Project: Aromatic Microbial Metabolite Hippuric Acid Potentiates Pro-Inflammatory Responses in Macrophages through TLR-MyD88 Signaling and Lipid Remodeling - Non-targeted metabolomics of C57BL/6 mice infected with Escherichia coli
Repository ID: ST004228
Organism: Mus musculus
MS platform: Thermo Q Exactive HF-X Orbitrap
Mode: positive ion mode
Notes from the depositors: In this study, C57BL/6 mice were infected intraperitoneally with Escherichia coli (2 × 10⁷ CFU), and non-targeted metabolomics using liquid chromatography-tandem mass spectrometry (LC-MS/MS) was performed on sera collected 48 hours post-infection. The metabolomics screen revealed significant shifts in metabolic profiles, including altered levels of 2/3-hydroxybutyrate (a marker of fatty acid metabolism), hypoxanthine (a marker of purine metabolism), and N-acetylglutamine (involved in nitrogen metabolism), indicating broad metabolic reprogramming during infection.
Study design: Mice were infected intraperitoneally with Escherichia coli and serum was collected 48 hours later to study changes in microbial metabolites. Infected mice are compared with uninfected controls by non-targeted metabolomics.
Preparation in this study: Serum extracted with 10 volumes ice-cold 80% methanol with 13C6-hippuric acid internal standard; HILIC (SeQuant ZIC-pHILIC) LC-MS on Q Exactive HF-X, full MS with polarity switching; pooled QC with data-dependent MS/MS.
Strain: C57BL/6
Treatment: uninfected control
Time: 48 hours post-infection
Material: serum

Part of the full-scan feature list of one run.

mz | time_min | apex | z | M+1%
114.092 | 0.16 | 5.5e6 | - | -
130.159 | 0.21 | 1.7e6 | - | -
168.124 | 0.27 | 5.3e6 | - | -
59.061 | 0.33 | 1.2e6 | - | -
152.129 | 0.40 | 2.6e6 | - | -
172.134 | 0.42 | 1.9e6 | - | -
168.124 | 0.46 | 5.3e6 | - | -
114.092 | 0.54 | 5.4e6 | - | -
141.114 | 0.54 | 5.1e6 | - | -
195.123 | 0.56 | 5.9e6 | - | -
88.076 | 0.56 | 3.6e6 | - | -
61.040 | 0.56 | 2.3e6 | - | -
59.061 | 0.61 | 1.2e6 | - | -
118.087 | 0.65 | 3.4e6 | - | -
190.108 | 0.67 | 3.4e6 | - | -
239.140 | 0.71 | 7.1e6 | - | -
168.124 | 0.73 | 5.5e6 | - | -
141.114 | 0.73 | 5.2e6 | - | -
114.092 | 0.73 | 5.2e6 | - | -
118.087 | 0.73 | 3.6e6 | - | -
104.107 | 0.73 | 3.4e6 | - | -
59.061 | 0.73 | 1.3e6 | - | -
118.087 | 0.82 | 3.4e6 | - | -
104.107 | 0.82 | 2.9e6 | - | -
61.040 | 0.82 | 2.2e6 | - | -
141.114 | 0.84 | 5.1e6 | - | -
194.085 | 0.86 | 5.9e6 | - | -
217.108 | 0.86 | 2.2e6 | - | -
190.108 | 0.88 | 3.3e6 | - | -
168.124 | 0.98 | 5.2e6 | - | -
141.114 | 1.07 | 5.1e6 | - | -
118.087 | 1.07 | 3.8e6 | - | -
61.040 | 1.09 | 2.1e6 | - | -
114.092 | 1.13 | 5.4e6 | - | -
118.087 | 1.13 | 3.4e6 | - | -
194.085 | 1.19 | 6.1e6 | - | -
624.500 | 1.19 | 5.5e5 | 1 | 45
572.469 | 1.19 | 3.2e5 | - | -
576.500 | 1.23 | 1.9e6 | 1 | 45
290.190 | 1.23 | 9.5e5 | 3 | 49
574.484 | 1.23 | 8.0e5 | 1 | 47
566.422 | 1.23 | 3.6e5 | - | -
561.489 | 1.24 | 1.5e6 | 1 | 42
350.208 | 1.24 | 1.3e6 | 2 | 44
559.473 | 1.24 | 1.2e6 | 1 | 47
578.516 | 1.24 | 1.2e6 | 1 | 40
520.437 | 1.24 | 1.2e6 | 1 | 27
494.421 | 1.24 | 1.0e6 | - | -
577.484 | 1.24 | 1.0e6 | 1 | 34
548.469 | 1.24 | 8.5e5 | 1 | 33
518.422 | 1.24 | 8.0e5 | 1 | 27
533.458 | 1.24 | 7.7e5 | - | -
552.500 | 1.24 | 7.4e5 | 1 | 29
475.298 | 1.24 | 6.6e5 | - | -
522.453 | 1.24 | 6.2e5 | - | -
517.463 | 1.24 | 6.2e5 | 1 | 50
384.583 | 1.24 | 5.8e5 | 3 | 66
550.485 | 1.24 | 5.7e5 | - | -
546.453 | 1.24 | 5.5e5 | - | -
540.406 | 1.24 | 5.4e5 | - | -
535.474 | 1.24 | 5.4e5 | - | -
516.406 | 1.24 | 5.1e5 | - | -
519.406 | 1.24 | 5.1e5 | - | -
568.438 | 1.24 | 4.8e5 | - | -
579.500 | 1.24 | 4.6e5 | - | -
544.437 | 1.24 | 4.5e5 | - | -
496.437 | 1.24 | 4.5e5 | - | -
488.374 | 1.24 | 4.4e5 | - | -
514.390 | 1.24 | 4.3e5 | - | -
519.479 | 1.24 | 4.2e5 | - | -
542.422 | 1.24 | 4.2e5 | - | -
580.532 | 1.24 | 4.2e5 | - | -
575.468 | 1.24 | 4.1e5 | - | -
596.526 | 1.24 | 3.9e5 | - | -
461.400 | 1.24 | 3.6e5 | - | -
491.293 | 1.24 | 3.3e5 | - | -
549.453 | 1.24 | 3.3e5 | - | -
251.201 | 1.26 | 1.6e6 | 1 | 18
492.406 | 1.26 | 1.3e6 | 1 | 30
466.390 | 1.26 | 1.2e6 | 1 | 28
468.406 | 1.26 | 1.1e6 | 1 | 29
503.410 | 1.26 | 1.0e6 | - | -
469.390 | 1.26 | 9.8e5 | 1 | 27
505.426 | 1.26 | 9.7e5 | 1 | 36
433.369 | 1.26 | 9.3e5 | 1 | 33
627.536 | 1.26 | 8.0e5 | - | -
490.390 | 1.26 | 7.8e5 | - | -
521.422 | 1.26 | 7.3e5 | - | -
477.395 | 1.26 | 7.0e5 | 1 | 40
545.494 | 1.26 | 6.7e5 | 1 | 45
475.379 | 1.26 | 6.7e5 | - | -
205.159 | 1.26 | 6.6e5 | - | -
431.353 | 1.26 | 5.9e5 | - | -
451.379 | 1.26 | 5.9e5 | - | -
543.478 | 1.26 | 5.6e5 | - | -
491.797 | 1.26 | 5.4e5 | 2 | 53
415.358 | 1.26 | 5.3e5 | - | -
557.458 | 1.26 | 5.3e5 | - | -
531.442 | 1.26 | 5.2e5 | - | -
405.374 | 1.26 | 4.9e5 | - | -
391.358 | 1.26 | 4.8e5 | - | -
403.358 | 1.26 | 4.5e5 | - | -
319.155 | 1.26 | 4.4e5 | - | -
263.009 | 1.26 | 4.3e5 | - | -
473.363 | 1.26 | 4.2e5 | - | -
501.395 | 1.26 | 4.2e5 | - | -
343.200 | 1.26 | 4.2e5 | - | -
387.218 | 1.26 | 4.2e5 | - | -
523.437 | 1.26 | 4.1e5 | - | -
594.511 | 1.26 | 4.0e5 | - | -
493.390 | 1.26 | 4.0e5 | - | -
389.342 | 1.26 | 3.9e5 | - | -
291.123 | 1.26 | 3.8e5 | - | -
489.431 | 1.26 | 3.7e5 | - | -
387.327 | 1.26 | 3.6e5 | - | -
551.469 | 1.26 | 3.6e5 | - | -
421.368 | 1.26 | 3.4e5 | - | -
461.327 | 1.26 | 3.4e5 | - | -
595.495 | 1.26 | 3.2e5 | - | -
459.384 | 1.26 | 3.1e5 | - | -
299.140 | 1.28 | 4.9e6 | 1 | 20
223.170 | 1.28 | 4.2e6 | 1 | 13
346.275 | 1.28 | 3.2e6 | 1 | 24
449.363 | 1.28 | 1.5e6 | 1 | 29
434.781 | 1.28 | 1.4e6 | 2 | 49
351.290 | 1.28 | 1.4e6 | - | -
447.348 | 1.28 | 1.3e6 | - | -
515.291 | 1.28 | 1.2e6 | 1 | 32
462.359 | 1.28 | 9.3e5 | - | -
464.375 | 1.28 | 9.1e5 | 1 | 30
445.332 | 1.28 | 8.5e5 | - | -
421.332 | 1.28 | 7.1e5 | - | -
361.202 | 1.28 | 6.9e5 | - | -
359.186 | 1.28 | 6.6e5 | - | -
440.374 | 1.28 | 6.2e5 | - | -
467.374 | 1.28 | 5.8e5 | - | -
257.118 | 1.28 | 5.2e5 | - | -
405.337 | 1.28 | 4.7e5 | - | -
291.212 | 1.28 | 4.7e5 | - | -
412.343 | 1.28 | 4.6e5 | - | -
460.343 | 1.28 | 4.3e5 | - | -
331.191 | 1.28 | 4.1e5 | - | -
599.288 | 1.28 | 4.1e5 | - | -
407.353 | 1.28 | 3.8e5 | - | -
495.406 | 1.28 | 3.6e5 | - | -
599.504 | 1.28 | 3.6e5 | - | -
435.384 | 1.28 | 3.5e5 | - | -
429.337 | 1.28 | 3.2e5 | - | -
329.248 | 1.30 | 6.9e6 | 1 | 26
320.259 | 1.30 | 5.8e6 | 1 | 21
585.272 | 1.30 | 5.4e6 | 1 | 36
338.270 | 1.30 | 4.9e6 | 1 | 19
362.270 | 1.30 | 4.5e6 | 1 | 20
221.154 | 1.30 | 3.7e6 | 1 | 12
331.264 | 1.30 | 2.8e6 | 1 | 23
119.086 | 1.30 | 2.8e6 | - | -
161.133 | 1.30 | 2.2e6 | - | -
237.186 | 1.30 | 2.1e6 | - | -
309.222 | 1.30 | 2.0e6 | 1 | 29
163.149 | 1.30 | 1.8e6 | - | -
344.259 | 1.30 | 1.8e6 | - | -
75.807 | 1.30 | 1.7e6 | - | -
135.117 | 1.30 | 1.7e6 | - | -
261.186 | 1.30 | 1.6e6 | - | -
159.117 | 1.30 | 1.5e6 | - | -
149.097 | 1.30 | 1.5e6 | - | -
147.081 | 1.30 | 1.4e6 | - | -
207.139 | 1.30 | 1.3e6 | - | -
175.149 | 1.30 | 1.3e6 | - | -
235.170 | 1.30 | 1.3e6 | - | -
147.117 | 1.30 | 1.3e6 | - | -
321.243 | 1.30 | 1.3e6 | - | -
410.327 | 1.30 | 1.3e6 | - | -
315.233 | 1.30 | 1.2e6 | - | -
346.169 | 1.30 | 1.2e6 | - | -
438.359 | 1.30 | 1.1e6 | - | -
436.343 | 1.30 | 1.1e6 | - | -
201.164 | 1.30 | 1.1e6 | - | -
233.154 | 1.30 | 1.1e6 | - | -
393.192 | 1.30 | 1.0e6 | - | -
129.070 | 1.30 | 9.6e5 | - | -
298.275 | 1.30 | 8.3e5 | - | -
213.164 | 1.30 | 8.2e5 | - | -
377.197 | 1.30 | 8.0e5 | - | -
363.181 | 1.30 | 7.5e5 | - | -
299.201 | 1.30 | 7.4e5 | - | -
279.123 | 1.30 | 7.4e5 | - | -
187.149 | 1.30 | 7.1e5 | - | -
257.191 | 1.30 | 7.1e5 | - | -
325.217 | 1.30 | 6.8e5 | - | -
364.286 | 1.30 | 6.6e5 | - | -
379.212 | 1.30 | 6.6e5 | - | -
465.359 | 1.30 | 6.4e5 | - | -
143.086 | 1.30 | 6.3e5 | - | -
183.117 | 1.30 | 6.0e5 | - | -
393.301 | 1.30 | 6.0e5 | - | -
217.159 | 1.30 | 6.0e5 | - | -
253.253 | 1.30 | 5.9e5 | - | -
291.233 | 1.30 | 5.7e5 | - | -
463.343 | 1.30 | 5.7e5 | - | -
